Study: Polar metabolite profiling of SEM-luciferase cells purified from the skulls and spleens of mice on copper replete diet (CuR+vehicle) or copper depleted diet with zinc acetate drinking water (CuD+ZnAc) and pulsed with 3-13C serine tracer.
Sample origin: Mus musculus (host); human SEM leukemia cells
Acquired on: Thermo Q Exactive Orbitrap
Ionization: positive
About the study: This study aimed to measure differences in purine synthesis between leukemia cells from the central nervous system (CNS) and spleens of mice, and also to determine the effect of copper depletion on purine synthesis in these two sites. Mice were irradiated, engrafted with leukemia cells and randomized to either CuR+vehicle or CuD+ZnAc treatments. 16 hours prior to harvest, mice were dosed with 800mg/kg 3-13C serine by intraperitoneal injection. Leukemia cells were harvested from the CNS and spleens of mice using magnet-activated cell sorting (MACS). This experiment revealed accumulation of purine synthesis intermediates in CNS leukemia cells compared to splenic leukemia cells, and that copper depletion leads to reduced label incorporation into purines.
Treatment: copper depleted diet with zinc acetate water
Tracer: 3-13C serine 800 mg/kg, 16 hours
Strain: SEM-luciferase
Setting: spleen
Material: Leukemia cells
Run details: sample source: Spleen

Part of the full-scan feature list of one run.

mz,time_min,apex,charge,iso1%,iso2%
438.196,16.69,5.2e4,-,-,-
226.068,16.69,5.0e4,-,-,-
307.256,16.73,4.9e4,-,-,-
151.086,16.73,4.8e4,-,-,-
119.085,16.75,1.9e5,-,-,-
178.086,16.75,4.7e4,-,-,-
710.044,16.79,8.9e4,-,-,-
375.918,16.79,7.9e4,-,-,-
193.122,16.79,5.4e4,-,-,-
421.313,16.79,5.2e4,-,-,-
435.194,16.79,5.0e4,-,-,-
99.055,16.79,4.9e4,-,-,-
442.339,16.79,4.6e4,-,-,-
287.243,16.79,4.6e4,-,-,-
283.069,16.79,4.5e4,-,-,-
452.855,16.81,5.3e4,-,-,-
257.216,16.81,4.9e4,-,-,-
142.141,16.83,6.3e4,-,-,-
124.041,16.83,5.0e4,-,-,-
461.332,16.83,4.8e4,-,-,-
710.189,16.87,5.6e4,-,-,-
356.263,16.87,5.6e4,-,-,-
167.106,16.87,5.2e4,-,-,-
284.212,16.87,5.0e4,-,-,-
351.921,16.91,7.9e4,-,-,-
472.311,16.91,5.7e4,-,-,-
202.143,16.91,5.2e4,-,-,-
181.033,16.93,7.7e4,-,-,-
709.902,16.93,6.1e4,-,-,-
213.214,16.93,5.8e4,-,-,-
123.116,16.93,5.4e4,-,-,-
380.318,16.93,4.7e4,-,-,-
322.896,16.93,4.5e4,-,-,-
301.273,16.95,5.2e4,-,-,-
309.215,16.95,5.1e4,-,-,-
117.113,16.97,6.0e4,-,-,-
162.054,16.97,5.5e4,-,-,-
239.023,16.97,4.4e4,-,-,-
179.034,16.99,1.8e5,-,-,-
204.085,16.99,5.0e4,-,-,-
